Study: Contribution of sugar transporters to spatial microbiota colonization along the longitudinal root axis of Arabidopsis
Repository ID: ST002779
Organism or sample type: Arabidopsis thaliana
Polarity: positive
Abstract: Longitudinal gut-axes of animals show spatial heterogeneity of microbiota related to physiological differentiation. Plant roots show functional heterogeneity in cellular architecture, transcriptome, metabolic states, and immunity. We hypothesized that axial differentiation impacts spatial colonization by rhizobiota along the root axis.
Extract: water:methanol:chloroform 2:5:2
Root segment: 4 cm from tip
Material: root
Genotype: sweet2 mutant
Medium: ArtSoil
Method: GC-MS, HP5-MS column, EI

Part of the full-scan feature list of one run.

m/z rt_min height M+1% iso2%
84.0 11.80 7.4e3 - -
105.0 11.80 6.7e3 - -
104.0 11.80 3.9e3 - -
102.0 11.80 2.9e3 - -
129.0 11.80 2.5e3 - -
159.0 11.80 2.5e3 - -
116.0 11.80 2.4e3 - -
118.0 11.80 2.4e3 - -
144.0 11.80 2.1e3 - -
89.0 11.80 1.6e3 - -
103.0 11.81 6.1e3 - -
106.0 11.81 2.2e3 - -
205.0 11.81 1.5e3 - -
153.0 11.82 2.8e3 - -
83.0 11.82 2.0e3 - -
145.0 11.82 1.7e3 - -
204.0 11.82 2.2e3 - -
187.0 11.82 1.3e3 - -
96.0 11.86 1.4e3 - -
332.1 11.87 1.3e3 - -
333.0 11.87 1.3e3 25 -
97.0 11.88 2.8e3 - -
84.1 11.88 2.7e3 - -
99.1 11.88 5.1e3 - -
70.1 11.88 4.2e3 - -
226.2 11.88 2.7e3 21 -
141.1 11.88 2.1e3 - -
155.0 11.88 2.0e3 - -
66.9 11.88 2.0e3 - -
140.0 11.88 1.6e3 - -
154.0 11.88 1.2e3 - -
113.1 11.89 4.2e3 - -
98.1 11.89 2.3e3 - -
83.0 11.89 2.3e3 - -
112.1 11.89 2.2e3 - -
169.1 11.89 1.7e3 - -
111.0 11.89 1.3e3 - -
159.1 11.93 7.4e3 18 10
177.0 11.93 1.4e3 - -
206.0 11.93 1.2e3 - -
